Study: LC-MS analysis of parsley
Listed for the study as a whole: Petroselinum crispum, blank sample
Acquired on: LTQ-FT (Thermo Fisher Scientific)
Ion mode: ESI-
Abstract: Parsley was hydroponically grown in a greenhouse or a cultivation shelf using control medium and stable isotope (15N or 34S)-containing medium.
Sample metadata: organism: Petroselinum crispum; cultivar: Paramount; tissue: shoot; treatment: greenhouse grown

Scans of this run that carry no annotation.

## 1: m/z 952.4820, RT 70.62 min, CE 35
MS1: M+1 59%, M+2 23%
935.4683/93
909.3663/26
892.7791/3
892.1160/6
866.3415/100
864.8919/3
848.5226/51
847.7635/14
834.6226/3
822.4916/22
736.3807/2
693.2752/3
692.3481/5
675.4250/5
674.4220/5
657.3140/2
588.4471/3
587.1981/3
562.2330/3
561.4255/3
544.4694/14
543.4061/14
352.3221/2
350.3836/3
333.3049/2
326.2551/13
325.2715/22
309.3127/5
308.1899/10
307.0873/8
291.2761/3
290.2396/4

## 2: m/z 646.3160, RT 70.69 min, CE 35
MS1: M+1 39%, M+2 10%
373.3220/26
306.1503/2
272.1838/100
254.1284/19
210.1656/4

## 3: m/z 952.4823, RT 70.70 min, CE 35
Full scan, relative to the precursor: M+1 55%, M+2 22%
934.5046/90
908.4225/25
891.4240/10
865.4009/100
847.4205/62
833.4476/5
825.4349/2
821.4308/11
804.3712/2
790.4210/2
738.4907/4
692.1835/4
674.2781/7
587.2899/9
569.2451/5
561.2919/5
544.3718/4
543.2646/31
325.2768/23
308.2530/7
307.2980/10
277.2649/5

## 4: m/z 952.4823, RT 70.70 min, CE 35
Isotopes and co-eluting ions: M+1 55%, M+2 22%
936.4992/2
935.4103/100
909.8896/2
909.2891/31
893.3602/2
892.4278/11
866.4444/92
865.7250/26
848.5456/62
847.7702/10
822.2192/17
805.1684/2
791.3500/2
675.4094/8
674.3309/3
588.3131/2
587.2843/2
561.2774/3
544.3553/22
543.2527/18
526.2780/4
400.2890/2
399.2012/2
381.3457/2
350.6513/5
326.3102/19
325.3066/21
308.1928/5
307.2313/6
291.1043/3
278.3038/3
277.3363/4

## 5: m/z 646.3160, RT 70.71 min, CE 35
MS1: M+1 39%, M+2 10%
605.0262/8
603.1364/3
587.2344/8
563.3123/4
374.3803/16
373.3057/11
306.1362/8
273.1935/41
272.0725/100
255.1781/8
254.1104/22
210.1054/6

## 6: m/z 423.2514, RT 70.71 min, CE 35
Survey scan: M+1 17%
255.2636/100

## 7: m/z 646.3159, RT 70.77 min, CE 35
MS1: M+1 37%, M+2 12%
373.3499/22
306.1655/4
272.0592/100
254.0579/21
210.0753/5

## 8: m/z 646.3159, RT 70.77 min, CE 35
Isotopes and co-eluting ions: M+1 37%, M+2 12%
629.0497/2
605.1746/6
587.2641/7
563.2652/2
374.3914/23
373.2830/12
306.0579/4
273.2542/42
272.0634/100
255.1788/12
254.0981/22
210.1790/3

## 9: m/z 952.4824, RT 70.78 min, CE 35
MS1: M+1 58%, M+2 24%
934.4162/76
908.3943/25
891.2379/6
865.3953/100
847.5112/54
833.3001/3
821.3885/18
804.6458/3
692.4103/6
674.2172/10
587.2748/5
569.2036/4
544.3132/2
543.3511/27
381.1589/3
351.0352/4
325.2024/35
308.2052/8
307.2737/6
290.0708/3
277.2397/5

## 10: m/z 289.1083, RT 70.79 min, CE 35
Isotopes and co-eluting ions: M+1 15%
271.2028/40
245.1033/100
230.1255/3
227.0976/26
217.2125/80
201.1375/72
199.1338/11
189.1281/8
155.1007/2

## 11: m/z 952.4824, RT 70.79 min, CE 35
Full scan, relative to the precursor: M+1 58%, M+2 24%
935.3781/100
909.4660/22
892.4685/5
866.5421/76
865.4637/14
848.5748/46
847.8212/16
822.5578/6
814.6354/4
805.4482/6
739.5115/4
693.4131/6
675.3605/7
674.3885/2
611.0069/2
597.0247/2
591.1484/3
587.7802/2
570.2955/5
544.2737/15
543.3257/19
526.2867/2
380.8536/3
351.3682/4
334.3602/3
326.3157/9
325.2328/16
308.1220/9
307.3604/5
290.0489/2
278.2970/2
277.0728/4

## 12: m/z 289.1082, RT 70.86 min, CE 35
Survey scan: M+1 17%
271.1326/28
245.1770/100
230.1221/3
227.1626/25
217.1620/78
201.2074/68
199.1152/9
189.1945/7

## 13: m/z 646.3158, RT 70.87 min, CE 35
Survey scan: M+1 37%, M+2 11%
605.1284/5
601.1573/2
587.1522/9
563.1522/2
471.3327/3
374.3108/20
373.3549/20
306.3593/7
273.1733/37
272.1141/100
255.2084/6
254.0664/22
210.0658/7

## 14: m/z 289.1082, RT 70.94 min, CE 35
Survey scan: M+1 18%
271.1998/21
245.1600/100
230.2125/3
227.1298/27
217.1508/81
201.1237/60
199.2516/8
189.2395/7

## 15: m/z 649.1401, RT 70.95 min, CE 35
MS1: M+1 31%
630.9924/3
606.2652/3
605.1930/100
588.2722/3
274.2299/2
273.2753/6
272.1626/11
255.1814/3
254.0369/3

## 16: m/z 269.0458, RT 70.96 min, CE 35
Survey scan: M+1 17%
251.2039/19
241.1957/5
227.0063/16
226.1608/8
225.1754/100
224.0369/6
223.0824/11
205.1777/6
201.0965/22
198.1754/4
197.0285/9
184.9382/4
183.1777/19
181.0181/7
179.0700/2
159.0739/6
150.9972/17
149.0448/33
116.8799/5
106.9744/2

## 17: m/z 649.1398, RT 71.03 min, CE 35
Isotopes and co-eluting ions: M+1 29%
605.1605/100

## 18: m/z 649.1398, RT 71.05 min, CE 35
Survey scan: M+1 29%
627.3204/2
606.2284/100
604.1630/6
590.1381/4

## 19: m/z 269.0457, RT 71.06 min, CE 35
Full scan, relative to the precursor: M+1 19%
251.2185/13
241.1182/4
227.1445/11
226.1751/7
225.0286/100
223.2441/5
205.2034/5
202.0972/2
201.0892/18
197.0099/6
185.0886/3
183.0836/12
181.1340/12
180.0196/2
158.9830/5
150.8897/16
149.0675/26

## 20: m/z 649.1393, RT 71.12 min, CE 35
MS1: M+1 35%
605.1747/100
588.9999/3
407.3044/3
272.0873/3

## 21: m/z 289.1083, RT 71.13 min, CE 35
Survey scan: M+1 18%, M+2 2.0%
272.2361/29
271.1850/77
246.1461/100
245.0921/54
231.0418/2
228.0426/21
227.0518/12
218.1552/65
217.1141/38
202.1335/55
201.1602/31
200.1129/14
199.1847/4
190.1217/4
189.1324/4
154.9626/3

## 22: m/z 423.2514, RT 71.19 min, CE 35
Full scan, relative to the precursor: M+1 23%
255.2141/100

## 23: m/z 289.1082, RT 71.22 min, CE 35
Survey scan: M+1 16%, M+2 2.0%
272.2505/37
271.2371/100
254.0159/2
246.1801/78
245.0922/54
231.1474/3
230.2383/3
228.1974/23
227.0910/14
218.1079/65
217.1161/42
202.2503/57
201.1544/29
200.2499/13
199.1776/4
190.1686/4
189.1417/3

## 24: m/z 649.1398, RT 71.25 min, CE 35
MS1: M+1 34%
631.9644/4
631.3029/4
606.2206/100
605.0540/7
603.7514/2
590.2608/3
557.4301/3
502.7501/2

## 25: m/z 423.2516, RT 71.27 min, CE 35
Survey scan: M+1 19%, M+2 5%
255.2183/100
167.0125/2

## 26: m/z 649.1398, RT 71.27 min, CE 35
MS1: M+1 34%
637.4014/5
633.2604/23
631.9297/6
624.0804/5
623.3019/5
619.6234/17
617.7213/5
615.6609/3
612.9098/3
609.4345/7
608.1063/5
607.2861/100
606.1204/3
605.2137/42
604.3296/21
591.1144/11
590.0514/9
578.3716/8
577.1469/7
575.2501/3
567.1735/4
501.1434/4
493.4536/3
489.2797/6
475.6596/4
467.3104/6
446.9141/6
429.3726/7
409.0687/6
399.4186/5
394.4290/3
371.4258/5
353.3716/6
329.1106/5
306.1861/11
297.1252/8

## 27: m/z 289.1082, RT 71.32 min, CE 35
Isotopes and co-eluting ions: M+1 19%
271.1892/39
245.1131/100
227.1158/23
217.1060/78
201.1416/76
199.1139/9
189.1364/6

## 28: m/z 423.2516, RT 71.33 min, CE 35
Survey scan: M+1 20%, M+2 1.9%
255.1997/100

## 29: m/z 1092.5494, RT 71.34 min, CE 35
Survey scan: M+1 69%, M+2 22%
1074.5298/100
1071.7440/3
1048.3630/29
1031.3650/18
1005.4900/100
1004.8855/6
991.2104/2
988.0914/2
987.3448/77
973.8197/11
965.6920/3
961.4099/9
954.7266/3
944.4285/4
854.4713/4
836.2178/5
767.3071/4
749.3983/6
731.3643/5
705.2252/25
688.2911/3
668.7507/2
653.1844/6
544.9490/2
397.3233/2
351.2651/2
325.2974/8
323.2799/3

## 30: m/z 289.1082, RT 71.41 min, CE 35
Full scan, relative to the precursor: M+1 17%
271.1586/47
245.1864/100
230.2034/3
227.1349/25
217.1520/84
201.1170/82
199.1905/9
189.0862/5

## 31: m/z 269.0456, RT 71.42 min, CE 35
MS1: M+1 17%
269.0423/76
251.2160/14
241.1364/8
227.0143/17
226.1059/7
225.1831/100
224.0857/12
223.0024/11
213.2587/2
211.1789/2
209.1174/4
207.0940/4
205.2073/6
201.1510/30
197.1545/11
196.0765/5
185.0365/3
183.0642/17
182.1104/2
181.0291/6
179.9628/2
169.1470/6
159.0846/9
150.9687/21
148.8982/32
117.0553/2
107.0029/3

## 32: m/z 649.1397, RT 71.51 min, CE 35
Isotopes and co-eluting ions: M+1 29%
605.2391/100

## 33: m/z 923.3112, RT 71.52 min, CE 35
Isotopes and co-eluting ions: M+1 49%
905.1895/100
887.2733/4
879.3562/3
875.1934/40
861.3430/3
799.0099/2
781.3502/17
780.6955/4
747.3068/39
741.2130/3
729.2025/14
727.2281/35
726.5165/8
711.3750/2
567.2638/12
551.2491/4
549.3364/7
519.2825/3
501.3074/2
353.1467/2

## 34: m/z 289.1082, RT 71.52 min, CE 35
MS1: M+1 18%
271.3008/26
245.1614/100
229.9294/2
227.0461/21
217.1404/75
201.1837/62
199.1730/6
189.2294/5

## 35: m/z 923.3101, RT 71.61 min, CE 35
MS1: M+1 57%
905.1496/100
887.1448/9
875.3867/49
874.7543/3
861.4483/3
799.0429/2
781.0501/16
747.2341/42
741.1523/4
729.2410/17
727.2270/52
725.2680/3
715.2574/2
711.1601/6
699.2680/6
697.2506/2
681.3475/4
567.2366/12
551.2820/7
549.2803/3
519.3221/8
501.3269/4
371.1722/6
352.9991/2
341.0514/2
339.1781/3

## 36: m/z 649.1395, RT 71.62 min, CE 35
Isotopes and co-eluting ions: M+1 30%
605.1735/100

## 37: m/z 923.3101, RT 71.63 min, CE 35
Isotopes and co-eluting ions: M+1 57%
906.2723/100
888.1619/5
880.3016/2
876.3242/44
844.4449/3
832.2996/2
782.2337/17
780.9609/3
748.2330/42
747.2672/13
730.3339/7
729.5947/4
728.2102/39
727.5925/7
726.7272/8
716.3359/3
700.2812/4
699.4934/2
568.2086/10
567.1537/4
552.1245/2
551.2303/8
549.3121/2
520.2574/5
519.0541/4
502.1122/3
501.4377/2
372.1910/2

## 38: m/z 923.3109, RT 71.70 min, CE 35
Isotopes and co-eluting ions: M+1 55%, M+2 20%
905.1336/100
887.2093/7
879.4349/3
875.1349/69
831.2442/3
781.2545/25
747.2757/61
741.1464/4
729.2126/27
727.2644/73
725.1146/3
715.2421/4
711.1975/4
699.2574/4
697.2433/3
681.2726/2
567.1986/18
551.2089/10
549.2548/8
519.3640/6
501.2993/4
489.2449/3
371.2057/4
351.1500/2
341.0272/3
339.1805/2

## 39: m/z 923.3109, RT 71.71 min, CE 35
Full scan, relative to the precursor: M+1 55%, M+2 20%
906.1739/100
888.0600/3
880.3494/6
876.2910/45
875.6660/6
844.0703/2
832.2855/3
800.5231/3
782.3411/21
781.3216/4
748.2810/41
747.2175/12
742.2133/7
730.2640/16
729.4376/6
728.2662/58
727.1320/19
725.8559/4
723.9410/2
716.3641/2
700.1711/3
699.1612/2
684.2101/2
668.4608/3
606.1425/4
568.2097/6
567.2141/6
552.3374/10
551.6844/3
550.4644/3
535.2372/2
520.1287/3
502.3656/3
501.4318/4
372.2161/3
340.2968/2

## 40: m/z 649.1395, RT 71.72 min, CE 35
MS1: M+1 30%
607.3717/4
605.1385/100
602.6989/3
589.1840/3
